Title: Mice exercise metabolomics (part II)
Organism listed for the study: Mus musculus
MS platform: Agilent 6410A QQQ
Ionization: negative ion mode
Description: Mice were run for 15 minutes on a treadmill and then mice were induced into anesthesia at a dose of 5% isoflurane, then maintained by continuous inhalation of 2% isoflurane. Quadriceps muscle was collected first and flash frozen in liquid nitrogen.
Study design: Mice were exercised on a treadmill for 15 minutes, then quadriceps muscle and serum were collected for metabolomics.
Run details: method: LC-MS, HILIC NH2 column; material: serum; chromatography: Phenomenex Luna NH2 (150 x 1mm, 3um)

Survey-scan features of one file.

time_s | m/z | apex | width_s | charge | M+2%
1307 | 174.962 | 2.2e3 | 28 | - | -
1307 | 272.892 | 1.8e3 | 10 | - | -
1308 | 143.111 | 1.2e3 | 31 | - | -
1308 | 476.846 | 9.8e2 | 14 | - | -
1309 | 283.268 | 2.0e3 | 21 | - | -
1309 | 259.926 | 1.3e3 | 9 | - | -
1309 | 489.284 | 1.1e3 | 23 | - | -
1311 | 310.906 | 2.3e3 | 99 | - | -
1311 | 331.928 | 9.3e2 | 13 | - | -
1312 | 196.911 | 1.2e3 | 13 | - | -
1312 | 248.980 | 1.1e3 | 5 | - | -
1312 | 208.079 | 9.6e2 | 22 | - | -
1313 | 414.888 | 9.1e2 | 4 | - | -
1314 | 197.813 | 2.2e3 | 15 | - | -
1314 | 337.906 | 1.9e3 | 13 | - | -
1314 | 287.917 | 1.8e3 | 8 | - | -
1314 | 440.878 | 1.4e3 | 73 | 1 | -
1314 | 558.068 | 8.9e2 | 15 | - | -
1315 | 283.272 | 1.7e3 | 5 | - | -
1315 | 259.928 | 1.6e3 | 5 | - | -
1316 | 160.848 | 1.5e3 | 7 | - | -
1316 | 313.914 | 1.4e3 | 30 | - | -
1316 | 198.960 | 1.0e3 | 18 | - | -
1316 | 174.065 | 9.2e2 | 18 | - | -
1317 | 276.937 | 1.2e3 | 8 | - | -
1318 | 157.128 | 1.7e3 | 65 | - | -
1319 | 160.845 | 1.4e3 | 23 | - | -
1319 | 196.909 | 1.4e3 | 18 | - | -
1319 | 297.825 | 1.4e3 | 18 | - | -
1319 | 198.956 | 1.1e3 | 9 | - | -
1319 | 171.143 | 9.9e2 | 42 | - | -
1319 | 221.846 | 9.7e2 | 10 | - | -
1319 | 209.074 | 9.1e2 | 10 | - | -
1319 | 518.855 | 8.5e2 | 15 | - | -
1321 | 261.063 | 1.4e3 | 27 | - | -
1321 | 260.926 | 1.2e3 | 30 | - | -
1321 | 186.980 | 9.5e2 | 16 | - | -
1321 | 329.929 | 8.5e2 | 10 | - | -
1323 | 285.104 | 1.3e3 | 22 | - | -
1323 | 143.112 | 1.1e3 | 20 | - | -
1323 | 248.978 | 9.8e2 | 6 | - | -
1323 | 318.512 | 8.0e2 | 18 | - | -
1324 | 364.895 | 2.9e3 | 23 | - | -
1324 | 209.940 | 2.2e3 | 45 | - | -
1325 | 337.902 | 2.2e3 | 26 | - | -
1325 | 257.822 | 1.5e3 | 22 | - | -
1325 | 489.281 | 1.1e3 | 27 | - | -
1325 | 414.882 | 1.1e3 | 15 | - | -
1326 | 257.930 | 2.8e3 | 56 | - | -
1326 | 314.916 | 2.1e3 | 9 | - | -
1326 | 440.876 | 1.6e3 | 22 | - | -
1326 | 311.914 | 1.5e3 | 65 | - | -
1326 | 299.823 | 1.2e3 | 27 | - | -
1327 | 191.022 | 2.7e3 | 14 | - | -
1327 | 249.041 | 1.7e3 | 7 | - | -
1328 | 156.950 | 1.2e3 | 29 | - | -
1328 | 155.950 | 1.2e3 | 12 | - | -
1328 | 260.921 | 9.6e2 | 11 | - | -
1328 | 276.934 | 9.3e2 | 9 | - | -
1329 | 338.901 | 1.5e3 | 85 | - | -
1330 | 119.035 | 2.5e3 | 56 | - | -
1330 | 197.810 | 2.0e3 | 9 | - | -
1330 | 331.922 | 9.2e2 | 9 | - | -
1331 | 173.958 | 2.6e3 | 10 | - | -
1331 | 199.000 | 1.1e3 | 15 | - | -
1332 | 195.814 | 1.6e3 | 17 | - | -
1332 | 248.976 | 9.5e2 | 10 | - | -
1333 | 283.267 | 2.2e3 | 18 | - | -
1333 | 311.911 | 1.7e3 | 18 | - | -
1333 | 157.125 | 1.5e3 | 11 | - | -
1334 | 261.058 | 1.7e3 | 14 | - | -
1334 | 199.808 | 1.2e3 | 25 | - | -
1334 | 352.859 | 1.1e3 | 20 | - | -
1335 | 197.814 | 1.9e3 | 15 | - | -
1335 | 249.046 | 1.8e3 | 21 | - | -
1335 | 196.907 | 1.5e3 | 18 | - | -
1335 | 958.966 | 1.3e3 | 7 | - | -
1335 | 186.977 | 1.1e3 | 19 | - | -
1335 | 177.041 | 1.0e3 | 13 | - | -
1336 | 364.890 | 2.4e3 | 18 | - | -
1336 | 259.924 | 1.7e3 | 24 | - | -
1336 | 276.938 | 1.3e3 | 11 | - | -
1336 | 380.911 | 1.1e3 | 46 | - | -
1336 | 256.239 | 1.1e3 | 19 | - | -
1336 | 211.938 | 9.5e2 | 11 | - | -
1337 | 259.928 | 1.9e3 | 23 | - | -
1337 | 219.851 | 1.3e3 | 30 | - | -
1337 | 290.912 | 1.0e3 | 15 | - | -
1337 | 318.515 | 8.9e2 | 9 | - | -
1338 | 330.921 | 3.1e3 | 22 | - | -
1338 | 297.828 | 1.6e3 | 7 | - | -
1339 | 310.909 | 2.3e3 | 15 | - | -
1339 | 314.912 | 2.1e3 | 23 | - | -
1339 | 255.827 | 1.3e3 | 10 | - | -
1339 | 195.817 | 1.1e3 | 9 | - | -
1339 | 143.115 | 9.1e2 | 9 | - | -
1340 | 160.849 | 1.4e3 | 6 | - | -
1342 | 173.965 | 2.2e3 | 7 | - | -
1342 | 257.828 | 1.1e3 | 7 | - | -
1342 | 395.875 | 1.1e3 | 11 | - | -
1342 | 274.886 | 9.6e2 | 11 | - | -
1342 | 230.923 | 8.8e2 | 10 | - | -
1342 | 285.055 | 8.1e2 | 18 | - | -
1343 | 155.953 | 1.5e3 | 110 | - | -
1343 | 313.913 | 1.3e3 | 26 | - | -
1343 | 196.913 | 1.1e3 | 8 | - | -
1343 | 456.840 | 9.5e2 | 6 | - | -
1343 | 289.913 | 9.2e2 | 45 | - | -
1344 | 338.999 | 1.9e3 | 7 | - | -
1344 | 209.943 | 1.7e3 | 7 | - | -
1344 | 208.077 | 1.2e3 | 30 | - | -
1344 | 115.083 | 9.3e2 | 52 | - | -
1344 | 96.977 | 8.7e2 | 6 | - | -
1344 | 318.521 | 8.0e2 | 11 | - | -
1345 | 534.813 | 1.6e3 | 110 | 1 | -
1346 | 272.892 | 1.8e3 | 13 | - | -
1346 | 440.882 | 1.4e3 | 6 | - | -
1346 | 372.978 | 1.4e3 | 46 | - | -
1346 | 248.981 | 9.5e2 | 18 | - | -
1346 | 184.994 | 8.3e2 | 13 | - | -
1347 | 578.818 | 9.6e2 | 19 | - | -
1348 | 563.943 | 3.0e3 | 11 | 1 | -
1348 | 352.865 | 1.2e3 | 15 | - | -
1348 | 362.059 | 1.1e3 | 7 | - | -
1348 | 432.939 | 1.0e3 | 20 | - | -
1349 | 559.940 | 2.8e3 | 13 | 1 | 12
1349 | 354.963 | 2.6e3 | 22 | 1 | -
1349 | 659.932 | 2.2e3 | 9 | 1 | -
1349 | 463.999 | 1.9e3 | 15 | 1 | -
1349 | 558.068 | 1.5e3 | 17 | 1 | -
1349 | 176.943 | 1.1e3 | 7 | - | -
1349 | 372.971 | 1.1e3 | 9 | - | -
1349 | 395.870 | 9.8e2 | 10 | - | -
1350 | 677.942 | 1.6e3 | 8 | 1 | 15
1350 | 1044.973 | 1.3e3 | 9 | 1 | -
1350 | 625.958 | 1.1e3 | 14 | - | -
1351 | 174.958 | 2.6e3 | 10 | - | -
1351 | 565.947 | 2.2e3 | 11 | 1 | -
1351 | 158.929 | 2.2e3 | 14 | - | -
1351 | 310.905 | 2.2e3 | 10 | - | -
1351 | 249.040 | 1.8e3 | 8 | - | -
1351 | 603.942 | 1.1e3 | 8 | - | -
1351 | 196.908 | 1.0e3 | 6 | - | -
1351 | 532.972 | 1.0e3 | 7 | - | -
1351 | 412.827 | 1.0e3 | 22 | - | -
1351 | 456.839 | 9.6e2 | 25 | - | -
1352 | 424.010 | 2.1e3 | 12 | - | -
1352 | 156.948 | 1.2e3 | 6 | - | -
1352 | 518.853 | 1.2e3 | 108 | - | -
1352 | 398.867 | 1.2e3 | 66 | - | -
1353 | 191.022 | 2.2e3 | 4 | - | -
1353 | 157.127 | 1.5e3 | 6 | - | -
1353 | 338.992 | 1.4e3 | 11 | - | -
1353 | 456.832 | 1.1e3 | 8 | - | -
1356 | 176.052 | 1.9e3 | 27 | - | -
1356 | 283.268 | 1.7e3 | 15 | - | -
1356 | 395.874 | 1.2e3 | 18 | - | -
1356 | 294.895 | 1.0e3 | 21 | - | -
1357 | 156.951 | 1.5e3 | 29 | - | -
1357 | 414.885 | 1.2e3 | 27 | - | -
1358 | 214.923 | 1.6e3 | 19 | - | -
1358 | 313.916 | 1.3e3 | 11 | - | -
1358 | 193.062 | 9.0e2 | 11 | - | -
1359 | 426.026 | 1.1e3 | 19 | - | -
1361 | 337.905 | 2.2e3 | 63 | - | -
1361 | 403.078 | 1.1e3 | 9 | - | -
1362 | 285.103 | 1.3e3 | 22 | - | -
1362 | 318.518 | 9.3e2 | 14 | - | -
1363 | 209.944 | 1.7e3 | 8 | - | -
1363 | 338.906 | 1.5e3 | 7 | - | -
1364 | 174.962 | 2.6e3 | 15 | - | -
1364 | 191.025 | 2.1e3 | 84 | - | -
1364 | 261.061 | 1.7e3 | 40 | - | -
1364 | 194.912 | 1.6e3 | 18 | - | -
1364 | 96.975 | 9.6e2 | 36 | - | -
1364 | 380.914 | 8.6e2 | 7 | - | -
1365 | 414.882 | 1.3e3 | 12 | - | -
1365 | 370.878 | 1.1e3 | 9 | - | -
1365 | 194.941 | 8.6e2 | 12 | - | -
1366 | 197.813 | 1.6e3 | 8 | - | -
1366 | 313.912 | 1.5e3 | 22 | - | -
1366 | 196.910 | 1.1e3 | 10 | - | -
1367 | 173.963 | 2.6e3 | 13 | - | -
1367 | 155.950 | 1.7e3 | 17 | - | -
1367 | 503.280 | 1.1e3 | 83 | - | -
1368 | 364.895 | 2.6e3 | 28 | - | -
1368 | 283.271 | 1.7e3 | 14 | - | -
1368 | 274.888 | 1.2e3 | 22 | - | -
1368 | 171.146 | 9.2e2 | 27 | - | -
1368 | 59.020 | 8.6e2 | 14 | - | -
1368 | 350.865 | 8.4e2 | 30 | - | -
1369 | 299.821 | 8.5e2 | 9 | - | -
1370 | 397.870 | 1.2e3 | 89 | - | -
1370 | 274.885 | 1.1e3 | 7 | - | -
1370 | 1040.038 | 8.8e2 | 31 | - | -
1370 | 442.875 | 8.8e2 | 20 | - | -
1370 | 880.024 | 8.5e2 | 88 | - | -
1370 | 199.806 | 8.1e2 | 7 | - | -
1371 | 366.893 | 1.2e3 | 30 | - | -
1371 | 276.939 | 1.2e3 | 29 | - | -
